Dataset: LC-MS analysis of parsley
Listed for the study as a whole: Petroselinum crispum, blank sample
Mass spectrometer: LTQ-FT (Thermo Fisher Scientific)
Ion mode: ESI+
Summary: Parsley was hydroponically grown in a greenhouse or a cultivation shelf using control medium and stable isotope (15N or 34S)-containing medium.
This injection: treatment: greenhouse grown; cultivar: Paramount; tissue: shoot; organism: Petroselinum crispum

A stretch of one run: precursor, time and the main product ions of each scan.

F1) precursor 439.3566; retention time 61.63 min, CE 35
191.1256 ... 100; 201.1775 ... 14; 203.1429 ... 43; 205.1149 ... 8; 217.2222 ... 21; 231.1331 ... 8; 247.1465 ... 13; 248.9511 ... 16;
393.3566 ... 39; 421.2612 ... 25

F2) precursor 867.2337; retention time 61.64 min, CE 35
493.3884 ... 18; 619.6700 ... 18; 672.0388 ... 52; 678.0964 ... 15; 786.8940 ... 62; 793.6401 ... 29; 796.4548 ... 35; 822.0842 ... 34;
835.3004 ... 25; 850.3903 ... 100

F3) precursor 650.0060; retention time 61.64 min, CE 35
271.1797 ... 27; 272.1296 ... 35; 299.2463 ... 30; 388.3605 ... 25; 487.3843 ... 30; 589.8748 ... 22; 616.1415 ... 24; 617.1349 ... 23;
631.3203 ... 100; 632.1888 ... 64

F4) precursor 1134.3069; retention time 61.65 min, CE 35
740.5984 ... 28; 810.3044 ... 32; 972.8492 ... 85; 1116.2439 ... 18; 1116.8831 ... 100; 1117.4873 ... 42

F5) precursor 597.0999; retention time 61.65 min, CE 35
389.1273 ... 22; 429.1911 ... 10; 433.0969 ... 100; 446.4918 ... 13; 516.0284 ... 11; 519.2394 ... 16; 525.1961 ... 13; 553.1932 ... 58;
578.4431 ... 16; 579.4279 ... 48

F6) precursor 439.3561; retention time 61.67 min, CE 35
191.0531 ... 100; 201.1500 ... 9; 203.2201 ... 42; 217.1964 ... 17; 231.2825 ... 7; 245.2526 ... 10; 247.1304 ... 7; 249.1315 ... 17;
393.4137 ... 34; 421.1748 ... 19

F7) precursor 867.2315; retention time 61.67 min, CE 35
270.8303 ... 83; 395.8401 ... 39; 571.5777 ... 36; 673.8824 ... 44; 703.0285 ... 32; 704.5522 ... 32; 736.1759 ... 59; 812.7847 ... 49;
824.3697 ... 40; 849.7107 ... 100

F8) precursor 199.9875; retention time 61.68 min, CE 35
122.0869 ... 2; 158.8112 ... 100; 182.1639 ... 7; 183.0366 ... 3

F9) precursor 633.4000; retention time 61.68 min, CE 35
385.2633 ... 6; 456.4283 ... 8; 497.1526 ... 10; 531.2839 ... 6; 548.1746 ... 6; 587.2889 ... 10; 589.5208 ... 8; 597.1701 ... 7;
615.2578 ... 100; 616.0498 ... 14

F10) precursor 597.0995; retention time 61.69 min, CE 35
300.9521 ... 9; 302.1981 ... 20; 389.2380 ... 10; 433.1630 ... 100; 467.1885 ... 10; 536.9682 ... 13; 539.1536 ... 9; 553.1241 ... 64;
578.4818 ... 12; 579.1443 ... 35

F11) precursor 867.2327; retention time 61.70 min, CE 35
254.2900 ... 44; 295.2544 ... 50; 546.9920 ... 36; 704.2383 ... 52; 731.6219 ... 60; 779.3478 ... 48; 795.4012 ... 39; 835.3327 ... 43;
841.8863 ... 46; 849.3699 ... 100

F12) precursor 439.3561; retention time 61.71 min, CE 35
191.1074 ... 100; 201.1901 ... 6; 203.1707 ... 34; 205.2078 ... 10; 217.1992 ... 19; 249.1656 ... 14; 261.3272 ... 6; 289.3175 ... 7;
393.4142 ... 22; 421.2287 ... 21

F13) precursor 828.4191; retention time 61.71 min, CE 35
325.1467 ... 36; 469.1525 ... 100; 496.5535 ... 37; 615.4035 ... 26; 616.3746 ... 41; 666.2750 ... 49; 671.6080 ... 20; 698.2866 ... 23;
793.2162 ... 64; 810.4405 ... 66

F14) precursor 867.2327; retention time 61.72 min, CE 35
584.2822 ... 65; 620.0525 ... 91; 677.7997 ... 48; 687.9962 ... 55; 699.0856 ... 79; 777.2486 ... 88; 798.5208 ... 100; 835.0683 ... 67;
849.1901 ... 83; 850.6915 ... 84

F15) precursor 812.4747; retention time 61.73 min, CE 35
308.1035 ... 19; 439.7324 ... 15; 542.1503 ... 32; 634.5566 ... 17; 647.6575 ... 28; 752.5505 ... 17; 759.1274 ... 35; 768.3116 ... 27;
785.0624 ... 17; 794.2758 ... 100

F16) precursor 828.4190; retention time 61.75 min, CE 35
325.2724 ... 58; 469.1818 ... 100; 485.6806 ... 23; 600.6006 ... 16; 615.3571 ... 40; 616.4289 ... 83; 617.1879 ... 15; 691.2850 ... 15;
793.1859 ... 55; 811.3824 ... 14

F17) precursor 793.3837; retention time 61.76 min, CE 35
307.2358 ... 64; 341.3724 ... 25; 349.2880 ... 35; 391.2160 ... 22; 415.3601 ... 72; 433.4460 ... 100; 451.1440 ... 96; 469.2980 ... 59;
631.2487 ... 43; 775.2850 ... 29

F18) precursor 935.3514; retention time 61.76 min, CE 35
271.1199 ... 31; 433.1634 ... 10; 501.2562 ... 3; 507.5613 ... 2; 519.2138 ... 100; 669.3638 ... 6; 687.4521 ... 4; 815.6885 ... 2;
917.2770 ... 14

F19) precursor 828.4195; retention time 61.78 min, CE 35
325.2566 ... 66; 454.4660 ... 27; 469.3049 ... 100; 615.3026 ... 25; 616.2999 ... 85; 631.0281 ... 23; 648.2035 ... 38; 723.8531 ... 20;
793.0482 ... 36; 810.2380 ... 30

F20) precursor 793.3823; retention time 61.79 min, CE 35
307.3044 ... 40; 341.3763 ... 35; 349.2704 ... 36; 377.1489 ... 14; 415.2144 ... 51; 433.2002 ... 84; 451.2191 ... 100; 469.2507 ... 55;
613.0943 ... 24; 775.1612 ... 14

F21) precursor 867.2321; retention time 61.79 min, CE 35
490.9792 ... 28; 519.4921 ... 24; 542.5356 ... 56; 675.4420 ... 24; 704.6904 ... 61; 705.4547 ... 26; 786.2646 ... 42; 821.0186 ... 25;
821.9345 ... 27; 849.3681 ... 100

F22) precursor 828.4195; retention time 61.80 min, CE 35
258.1208 ... 11; 301.0271 ... 100; 470.2994 ... 17; 519.3489 ... 10; 615.2509 ... 16; 616.6360 ... 18; 631.2018 ... 20; 679.2625 ... 11;
775.2441 ... 14; 785.2902 ... 22

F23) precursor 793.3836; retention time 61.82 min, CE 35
307.3073 ... 86; 323.1945 ... 24; 341.3466 ... 33; 349.3564 ... 50; 391.3265 ... 20; 415.3694 ... 99; 433.3792 ... 100; 451.2861 ... 99;
469.3152 ... 51; 631.0963 ... 52

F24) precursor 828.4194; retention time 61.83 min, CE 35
271.0234 ... 37; 283.1992 ... 19; 301.1832 ... 100; 545.2204 ... 13; 563.0034 ... 15; 631.1083 ... 15; 694.7750 ... 19; 697.2424 ... 22;
746.6431 ... 14; 811.6365 ... 32

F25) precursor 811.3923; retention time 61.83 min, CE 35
431.3472 ... 26; 485.3428 ... 31; 519.2847 ... 24; 549.0711 ... 29; 647.2266 ... 29; 653.3930 ... 28; 710.7206 ... 49; 759.6443 ... 24;
770.4536 ... 49; 793.0239 ... 100

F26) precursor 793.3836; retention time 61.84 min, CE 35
305.2471 ... 22; 349.9737 ... 21; 359.2640 ... 25; 392.4636 ... 45; 416.4985 ... 51; 434.8621 ... 28; 451.2185 ... 22; 452.1130 ... 100;
614.2525 ... 37; 776.2809 ... 21

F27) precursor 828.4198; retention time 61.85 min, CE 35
301.1068 ... 96; 449.1879 ... 41; 616.1522 ... 27; 621.2435 ... 25; 697.1422 ... 32; 743.2204 ... 45; 775.7783 ... 23; 785.1579 ... 36;
794.5807 ... 22; 811.4963 ... 100

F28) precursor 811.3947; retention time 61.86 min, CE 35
271.2408 ... 31; 475.5106 ... 30; 485.3840 ... 27; 535.3215 ... 31; 676.2271 ... 53; 757.0716 ... 30; 763.4030 ... 29; 765.8790 ... 100;
793.3200 ... 66; 794.2785 ... 47

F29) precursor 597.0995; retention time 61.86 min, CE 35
283.2333 ... 15; 301.1503 ... 12; 389.0312 ... 12; 433.0472 ... 61; 438.0624 ... 10; 473.1805 ... 9; 510.4517 ... 13; 551.1273 ... 10;
553.1735 ... 61; 579.1775 ... 100

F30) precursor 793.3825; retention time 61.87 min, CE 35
308.1335 ... 34; 324.2210 ... 38; 360.3138 ... 30; 416.4169 ... 54; 434.2853 ... 45; 451.2726 ... 63; 452.3176 ... 100; 614.3218 ... 42;
749.8865 ... 32; 776.1738 ... 77

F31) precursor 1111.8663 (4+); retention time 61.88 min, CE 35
648.1503 ... 6; 669.7984 ... 3; 696.2601 ... 3; 705.0385 ... 29; 1012.5752 ... 14; 1187.8799 ... 3; 1363.6713 ... 8; 1408.8425 ... 8;
1410.0067 ... 4; 1518.5795 ... 100

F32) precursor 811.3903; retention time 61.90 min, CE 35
270.7237 ... 51; 300.8456 ... 39; 385.0084 ... 52; 520.1967 ... 40; 529.4976 ... 39; 658.3549 ... 75; 664.5491 ... 70; 741.9530 ... 100;
753.3541 ... 56; 793.3674 ... 73

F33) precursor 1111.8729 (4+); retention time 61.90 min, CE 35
648.3306 ... 15; 704.8822 ... 44; 1012.7136 ... 41; 1050.4124 ... 13; 1364.1862 ... 18; 1408.6246 ... 19; 1409.7482 ... 12; 1518.2675 ... 52;
1519.0487 ... 100; 1574.9147 ... 12

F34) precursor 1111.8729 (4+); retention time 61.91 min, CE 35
591.7233 ... 9; 630.8541 ... 7; 648.3771 ... 7; 704.9194 ... 10; 810.1965 ... 10; 1012.6709 ... 17; 1408.4346 ... 7; 1413.5514 ... 6;
1518.3894 ... 100; 1541.7100 ... 8

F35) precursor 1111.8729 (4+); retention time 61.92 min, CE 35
591.8811 ... 13; 648.3163 ... 13; 695.8088 ... 13; 704.8667 ... 52; 1012.8568 ... 17; 1050.5250 ... 12; 1363.8859 ... 11; 1408.7272 ... 12;
1518.2313 ... 83; 1518.8351 ... 100

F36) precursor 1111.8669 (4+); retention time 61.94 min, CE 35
648.3778 ... 13; 705.0057 ... 37; 859.3708 ... 6; 1012.8804 ... 16; 1363.7976 ... 11; 1408.7675 ... 9; 1517.8391 ... 8; 1518.4934 ... 100;
1519.8265 ... 6; 1574.9626 ... 6

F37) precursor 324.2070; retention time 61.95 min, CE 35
212.1396 ... 4; 268.1557 ... 100

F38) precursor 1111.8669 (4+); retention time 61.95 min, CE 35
591.8588 ... 4; 648.4750 ... 15; 696.2876 ... 6; 704.9590 ... 28; 859.6609 ... 4; 1012.8705 ... 17; 1363.8654 ... 7; 1409.3759 ... 6;
1518.6680 ... 100; 1519.7469 ... 4

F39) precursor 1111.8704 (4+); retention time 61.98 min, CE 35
583.1910 ... 13; 704.9680 ... 50; 1012.7017 ... 37; 1050.2749 ... 15; 1093.4192 ... 10; 1295.5632 ... 13; 1363.6637 ... 21; 1518.1984 ... 100;
1518.8442 ... 33; 1574.8336 ... 17

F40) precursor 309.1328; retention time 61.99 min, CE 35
198.9411 ... 7; 203.1281 ... 39; 213.0642 ... 100; 217.0841 ... 7; 227.0799 ... 7; 229.1720 ... 7; 245.1328 ... 6; 263.1075 ... 6;
273.0350 ... 8; 291.2434 ... 16

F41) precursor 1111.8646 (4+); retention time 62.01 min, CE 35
648.4711 ... 14; 696.0601 ... 4; 704.9847 ... 37; 859.5085 ... 6; 1012.7737 ... 18; 1050.4357 ... 4; 1363.9265 ... 13; 1408.7355 ... 6;
1518.7191 ... 100; 1575.1108 ... 8

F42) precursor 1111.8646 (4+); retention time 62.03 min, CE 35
519.3917 ... 8; 634.3511 ... 6; 639.4449 ... 7; 695.8115 ... 7; 704.8938 ... 28; 1012.5447 ... 32; 1363.8099 ... 14; 1408.4949 ... 10;
1409.8157 ... 6; 1518.4877 ... 100

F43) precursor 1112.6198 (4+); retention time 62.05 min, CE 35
648.3998 ... 26; 704.9193 ... 30; 859.4651 ... 6; 1012.7483 ... 15; 1013.4440 ... 5; 1363.9929 ... 9; 1408.6598 ... 9; 1518.3209 ... 24;
1519.0718 ... 100; 1519.9629 ... 6

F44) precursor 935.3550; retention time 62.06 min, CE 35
271.1422 ... 42; 432.9671 ... 5; 501.0280 ... 3; 519.1828 ... 100; 669.2001 ... 10; 687.3116 ... 13; 917.3237 ... 25

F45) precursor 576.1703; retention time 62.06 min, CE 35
255.1044 ... 8; 394.4671 ... 16; 395.1651 ... 48; 474.6830 ... 9; 494.3983 ... 100; 495.3403 ... 29; 517.3078 ... 9; 541.1297 ... 14;
557.5513 ... 25; 558.4316 ... 26

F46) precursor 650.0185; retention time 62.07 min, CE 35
270.9062 ... 39; 432.9946 ... 9; 488.0470 ... 16; 603.6918 ... 11; 604.3646 ... 27; 613.0679 ... 21; 617.3679 ... 11; 623.9452 ... 12;
631.2460 ... 100; 632.1495 ... 56

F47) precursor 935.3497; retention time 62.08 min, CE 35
271.0868 ... 35; 433.1149 ... 9; 475.0322 ... 5; 519.1385 ... 100; 633.3587 ... 2; 669.3580 ... 4; 684.5485 ... 3; 687.2444 ... 7;
773.5411 ... 4; 917.2963 ... 10

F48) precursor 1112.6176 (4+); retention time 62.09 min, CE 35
648.3417 ... 9; 648.9808 ... 7; 696.0981 ... 8; 704.8384 ... 29; 705.4733 ... 19; 1012.9901 ... 21; 1364.2657 ... 17; 1408.6031 ... 9;
1518.6715 ... 100; 1519.4342 ... 61

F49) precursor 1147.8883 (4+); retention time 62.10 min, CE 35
826.9559 ... 27; 876.4902 ... 25; 905.1125 ... 22; 926.0564 ... 33; 961.4664 ... 58; 1334.0315 ... 100; 1334.7979 ... 68; 1369.9214 ... 67;
1419.3207 ... 33; 1468.6650 ... 28

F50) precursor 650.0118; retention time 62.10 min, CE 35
271.1320 ... 22; 434.3844 ... 28; 517.4771 ... 32; 576.9840 ... 32; 603.7437 ... 30; 612.2689 ... 23; 617.2990 ... 41; 631.3098 ... 100;
632.1802 ... 77; 633.0994 ... 75

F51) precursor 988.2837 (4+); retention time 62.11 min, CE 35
802.7671 ... 35; 859.1691 ... 28; 904.5486 ... 29; 909.5637 ... 31; 1067.2749 ... 100; 1068.2191 ... 28; 1116.9675 ... 62; 1201.6328 ... 36;
1202.3151 ... 26; 1238.3723 ... 33

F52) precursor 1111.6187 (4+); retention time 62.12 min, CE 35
648.5436 ... 14; 696.1846 ... 6; 705.0913 ... 43; 859.6152 ... 6; 1012.8601 ... 20; 1050.7819 ... 9; 1363.9690 ... 8; 1518.6826 ... 100;
1519.4908 ... 43; 1575.2076 ... 7

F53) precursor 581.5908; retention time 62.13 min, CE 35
373.3052 ... 30; 405.2213 ... 100; 417.0880 ... 46; 485.1028 ... 18; 495.4811 ... 34; 521.3276 ... 18; 537.1840 ... 50; 544.8936 ... 21;
562.6859 ... 24; 563.3746 ... 67

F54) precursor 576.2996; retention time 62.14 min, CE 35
203.1364 ... 100; 320.6918 ... 56; 338.8215 ... 31; 395.0372 ... 82; 479.3289 ... 16; 494.2297 ... 29; 494.9667 ... 14; 516.1660 ... 14;
557.4663 ... 24; 558.4473 ... 37

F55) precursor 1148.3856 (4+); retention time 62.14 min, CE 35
827.2144 ... 18; 876.3263 ... 17; 925.9518 ... 52; 961.3368 ... 48; 962.1827 ... 11; 1334.4481 ... 100; 1335.4854 ... 13; 1369.6862 ... 42;
1419.1461 ... 26; 1419.7775 ... 28

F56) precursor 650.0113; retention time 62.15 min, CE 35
271.1259 ... 36; 521.3307 ... 18; 561.2995 ... 12; 575.4892 ... 19; 587.4373 ... 18; 599.4814 ... 16; 613.3654 ... 14; 614.2936 ... 11;
631.1116 ... 100; 632.1395 ... 73

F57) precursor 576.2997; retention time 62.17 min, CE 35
203.1861 ... 100; 320.6935 ... 42; 321.2957 ... 19; 338.9216 ... 37; 358.7877 ... 11; 394.4123 ... 15; 395.1153 ... 63; 494.6605 ... 66;
558.2041 ... 30; 559.1329 ... 14

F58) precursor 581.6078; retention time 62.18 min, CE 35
341.2172 ... 10; 373.0833 ... 40; 405.3659 ... 100; 417.1675 ... 29; 419.1784 ... 13; 499.4245 ... 11; 521.0335 ... 11; 537.2678 ... 51;
563.3771 ... 24; 564.4638 ... 9

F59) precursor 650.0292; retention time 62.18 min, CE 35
271.0602 ... 55; 377.1297 ... 20; 419.2679 ... 27; 437.1320 ... 35; 591.3957 ... 22; 606.3626 ... 25; 613.5886 ... 33; 614.2997 ... 41;
631.3004 ... 100; 632.2710 ... 98

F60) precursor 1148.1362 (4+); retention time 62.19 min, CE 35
827.0374 ... 28; 876.4475 ... 38; 926.2806 ... 43; 961.3687 ... 70; 962.0796 ... 41; 1334.4752 ... 100; 1335.2264 ... 65; 1370.3116 ... 59;
1419.6774 ... 26; 1469.0010 ... 27

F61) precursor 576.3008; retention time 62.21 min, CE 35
203.1512 ... 100; 258.8434 ... 8; 320.3002 ... 12; 321.0138 ... 37; 339.0466 ... 27; 395.0242 ... 54; 494.7564 ... 20; 541.1898 ... 9;
558.1608 ... 20; 558.9313 ... 13

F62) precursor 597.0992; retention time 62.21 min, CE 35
269.2489 ... 12; 389.1634 ... 15; 421.1091 ... 22; 433.1427 ... 100; 435.3193 ... 16; 537.4158 ... 15; 539.4594 ... 17; 553.0544 ... 82;
578.9047 ... 36; 579.5825 ... 48

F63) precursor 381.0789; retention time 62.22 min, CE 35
201.0683 ... 10; 219.1080 ... 13; 223.1714 ... 9; 292.1991 ... 9; 321.0560 ... 32; 338.2235 ... 10; 339.1301 ... 8; 352.1886 ... 10;
362.2787 ... 50; 363.2643 ... 100

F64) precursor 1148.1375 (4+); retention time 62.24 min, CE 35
826.8862 ... 25; 876.5483 ... 31; 926.0884 ... 32; 961.4901 ... 77; 1334.1544 ... 47; 1334.8822 ... 100; 1369.8252 ... 35; 1370.7939 ... 21;
1419.6139 ... 56; 1469.0817 ... 21

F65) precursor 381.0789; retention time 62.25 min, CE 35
208.8692 ... 13; 218.9955 ... 16; 293.0301 ... 11; 297.0537 ... 9; 308.1134 ... 9; 319.2009 ... 11; 323.2108 ... 29; 340.2878 ... 10;
361.7456 ... 21; 363.3254 ... 100

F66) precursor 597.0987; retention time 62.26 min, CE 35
301.1690 ... 13; 389.0633 ... 10; 433.1387 ... 100; 435.0264 ... 10; 511.1828 ... 13; 537.7283 ... 11; 552.5721 ... 16; 553.2604 ... 68;
561.3040 ... 11; 579.3441 ... 27

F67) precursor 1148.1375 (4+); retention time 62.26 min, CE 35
876.5267 ... 37; 926.2496 ... 46; 961.6133 ... 44; 962.2561 ... 27; 1334.6423 ... 100; 1335.5087 ... 42; 1370.3605 ... 40; 1419.7316 ... 42;
1469.2114 ... 19; 1525.7235 ... 20

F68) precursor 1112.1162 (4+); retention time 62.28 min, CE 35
648.3171 ... 10; 695.8939 ... 7; 704.8868 ... 25; 705.5124 ... 6; 859.3743 ... 7; 1012.5920 ... 13; 1295.7501 ... 5; 1363.9364 ... 13;
1408.8163 ... 11; 1518.5598 ... 100

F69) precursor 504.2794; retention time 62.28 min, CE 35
254.2707 ... 33; 357.2310 ... 100; 371.1375 ... 10; 395.3745 ... 14; 401.1208 ... 18; 423.2056 ... 12; 430.5029 ... 11; 468.1369 ... 22;
469.1794 ... 34; 486.4883 ... 52

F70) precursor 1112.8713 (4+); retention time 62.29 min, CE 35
648.2772 ... 11; 649.0184 ... 11; 704.8835 ... 21; 705.4966 ... 14; 1012.8325 ... 11; 1013.5359 ... 15; 1364.1664 ... 12; 1408.6832 ... 8;
1518.6625 ... 56; 1519.6611 ... 100

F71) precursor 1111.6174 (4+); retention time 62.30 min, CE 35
367.5478 ... 17; 519.0106 ... 28; 704.6473 ... 79; 845.4746 ... 29; 1012.4915 ... 49; 1066.8721 ... 24; 1093.0294 ... 21; 1408.8773 ... 24;
1423.4158 ... 100; 1518.2310 ... 81

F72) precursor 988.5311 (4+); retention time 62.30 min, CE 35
774.1688 ... 28; 904.7920 ... 27; 908.8958 ... 49; 1067.0485 ... 44; 1067.8999 ... 33; 1070.1024 ... 31; 1116.7301 ... 72; 1173.2378 ... 23;
1201.6873 ... 100; 1356.7834 ... 24

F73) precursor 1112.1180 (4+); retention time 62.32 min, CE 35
591.9600 ... 8; 648.2201 ... 17; 704.8816 ... 56; 859.3048 ... 8; 1012.5063 ... 27; 1363.8688 ... 17; 1408.7062 ... 11; 1518.1788 ... 100;
1518.8666 ... 79; 1574.8561 ... 9

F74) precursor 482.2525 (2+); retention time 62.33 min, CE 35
229.3747 ... 7; 262.2136 ... 7; 392.3354 ... 5; 401.2368 ... 100; 446.5258 ... 9; 463.4211 ... 6; 464.2127 ... 49; 465.0671 ... 10;
541.2150 ... 12; 801.3105 ... 34

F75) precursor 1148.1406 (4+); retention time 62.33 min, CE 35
827.1520 ... 16; 876.8662 ... 25; 926.0498 ... 45; 961.2983 ... 27; 1334.3757 ... 100; 1369.9056 ... 11; 1419.5074 ... 30; 1468.8610 ... 27;
1469.5554 ... 10; 1609.2284 ... 20

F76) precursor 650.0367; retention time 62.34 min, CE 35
271.2081 ... 59; 517.3354 ... 32; 560.5315 ... 16; 601.4711 ... 32; 605.4140 ... 15; 612.5451 ... 18; 616.7089 ... 35; 617.3591 ... 18;
631.4853 ... 100; 632.5900 ... 66

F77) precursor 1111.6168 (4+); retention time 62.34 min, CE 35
421.4325 ... 16; 591.8229 ... 21; 639.2742 ... 27; 648.6256 ... 14; 691.1294 ... 35; 717.0583 ... 15; 845.2889 ... 28; 983.8210 ... 13;
1364.1969 ... 16; 1518.1124 ... 100

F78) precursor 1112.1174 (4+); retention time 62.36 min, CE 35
591.8351 ... 4; 648.2960 ... 16; 695.9965 ... 7; 704.8875 ... 29; 859.3527 ... 5; 1012.6548 ... 18; 1363.9812 ... 15; 1408.6659 ... 11;
1413.3870 ... 4; 1518.5609 ... 100

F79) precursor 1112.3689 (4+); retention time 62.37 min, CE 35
648.3208 ... 15; 704.7934 ... 26; 705.4031 ... 17; 821.5698 ... 11; 1012.8632 ... 27; 1364.3795 ... 8; 1408.6764 ... 11; 1518.2124 ... 45;
1518.9244 ... 100; 1575.3016 ... 9

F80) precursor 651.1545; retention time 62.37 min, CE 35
271.0600 ... 93; 272.0815 ... 100; 314.2133 ... 3; 404.0613 ... 4; 434.1736 ... 8; 476.1464 ... 5; 519.0754 ... 29; 520.1714 ... 92;
565.2797 ... 3; 566.1442 ... 13

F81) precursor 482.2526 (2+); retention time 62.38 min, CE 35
262.2204 ... 8; 335.1471 ... 6; 392.4273 ... 13; 401.2121 ... 100; 401.8202 ... 4; 464.2030 ... 25; 465.2990 ... 5; 473.1610 ... 9;
541.3859 ... 10; 801.5299 ... 35

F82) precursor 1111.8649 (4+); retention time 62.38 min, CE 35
648.1475 ... 9; 704.8319 ... 47; 859.8005 ... 9; 1012.4606 ... 6; 1363.7450 ... 10; 1408.6981 ... 10; 1469.8424 ... 8; 1518.2858 ... 100;
1518.9045 ... 26; 1574.8411 ... 8

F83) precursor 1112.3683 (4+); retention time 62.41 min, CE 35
648.2706 ... 14; 704.9703 ... 44; 821.2751 ... 27; 950.4840 ... 24; 983.2659 ... 15; 1012.8628 ... 19; 1363.8535 ... 16; 1518.2531 ... 43;
1518.9603 ... 100; 1575.2557 ... 9

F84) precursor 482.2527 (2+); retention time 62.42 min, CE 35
262.1586 ... 22; 394.4086 ... 7; 401.2939 ... 100; 421.3550 ... 7; 450.2254 ... 6; 464.3406 ... 38; 467.3100 ... 10; 540.9105 ... 13;
541.5612 ... 7; 801.2835 ... 31

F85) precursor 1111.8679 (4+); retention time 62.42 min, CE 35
648.2404 ... 15; 696.3868 ... 6; 704.7449 ... 22; 1012.4316 ... 8; 1093.3250 ... 7; 1187.6090 ... 5; 1363.7188 ... 7; 1408.5149 ... 11;
1518.3008 ... 100; 1574.9319 ... 16

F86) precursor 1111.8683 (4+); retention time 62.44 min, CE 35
648.3716 ... 13; 704.8700 ... 33; 1012.6554 ... 17; 1050.4408 ... 10; 1295.7717 ... 8; 1408.9303 ... 8; 1486.1268 ... 7; 1518.2977 ... 100;
1519.0560 ... 15; 1575.0604 ... 7

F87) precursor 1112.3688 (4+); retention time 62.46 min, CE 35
648.3225 ... 21; 675.2347 ... 13; 705.0142 ... 38; 821.4868 ... 53; 950.3904 ... 74; 983.3900 ... 29; 1012.7761 ... 29; 1364.2740 ... 11;
1518.2809 ... 55; 1518.9584 ... 100

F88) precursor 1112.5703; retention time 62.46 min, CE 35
648.2766 ... 9; 675.3785 ... 13; 704.8686 ... 33; 705.5562 ... 17; 821.3728 ... 83; 859.6204 ... 8; 932.3948 ... 10; 950.3438 ... 100;
983.3048 ... 39; 1012.9214 ... 19

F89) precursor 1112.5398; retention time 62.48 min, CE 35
648.6267 ... 20; 675.4174 ... 11; 696.0861 ... 9; 705.0453 ... 43; 821.3535 ... 87; 932.4404 ... 9; 950.3469 ... 100; 983.3387 ... 49;
1012.9777 ... 23; 1037.3765 ... 7

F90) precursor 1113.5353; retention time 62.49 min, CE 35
676.5249 ... 8; 821.3406 ... 24; 822.4049 ... 84; 876.4945 ... 6; 933.3354 ... 8; 950.4927 ... 26; 951.4878 ... 100; 983.5294 ... 15;
984.3391 ... 49; 1038.6458 ... 7

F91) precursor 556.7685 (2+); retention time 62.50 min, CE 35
309.4113 ... 10; 350.5778 ... 15; 356.6643 ... 12; 423.2072 ... 10; 474.9967 ... 14; 475.7471 ... 100; 476.6193 ... 11; 493.0848 ... 11;
538.3405 ... 48; 539.2547 ... 33

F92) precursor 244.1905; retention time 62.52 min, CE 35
226.1663 ... 100

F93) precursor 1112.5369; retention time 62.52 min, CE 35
591.9521 ... 5; 648.3134 ... 8; 675.4099 ... 9; 705.0159 ... 23; 821.4060 ... 77; 932.4165 ... 9; 950.3794 ... 100; 983.3877 ... 41;
1012.8678 ... 15; 1037.4066 ... 5

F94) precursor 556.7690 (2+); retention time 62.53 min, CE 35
394.5543 ... 17; 447.2423 ... 12; 466.5999 ... 25; 475.1715 ... 60; 475.8752 ... 100; 477.6027 ... 12; 508.8394 ... 12; 529.7844 ... 12;
538.0555 ... 34; 538.9338 ... 80

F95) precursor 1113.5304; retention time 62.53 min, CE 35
676.3860 ... 10; 705.0137 ... 9; 821.5190 ... 33; 822.4646 ... 65; 876.3616 ... 6; 933.3303 ... 10; 950.4382 ... 29; 951.3501 ... 100;
983.2910 ... 9; 984.4625 ... 44

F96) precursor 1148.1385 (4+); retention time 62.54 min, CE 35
826.9907 ... 24; 867.9952 ... 16; 876.4324 ... 14; 926.0483 ... 40; 961.5250 ... 60; 1334.3116 ... 100; 1370.0338 ... 33; 1419.4587 ... 38;
1439.3534 ... 13; 1468.8422 ... 44

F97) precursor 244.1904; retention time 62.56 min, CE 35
226.1212 ... 100

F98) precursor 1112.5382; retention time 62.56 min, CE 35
648.2909 ... 10; 675.3869 ... 13; 704.8724 ... 17; 705.5256 ... 12; 821.3400 ... 92; 932.4320 ... 9; 950.3960 ... 100; 983.4900 ... 47;
1012.9253 ... 15; 1037.4724 ... 5

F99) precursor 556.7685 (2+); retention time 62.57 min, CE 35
394.2104 ... 40; 466.5864 ... 20; 475.6581 ... 100; 496.5435 ... 14; 513.1074 ... 13; 520.8699 ... 17; 524.8238 ... 11; 538.3254 ... 15;
539.0571 ... 28; 718.2409 ... 20

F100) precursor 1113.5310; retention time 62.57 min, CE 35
676.4128 ... 9; 821.5459 ... 39; 822.3860 ... 61; 876.4469 ... 6; 933.4015 ... 10; 950.3979 ... 19; 951.4363 ... 100; 983.5061 ... 13;
984.4199 ... 41; 1038.4369 ... 7
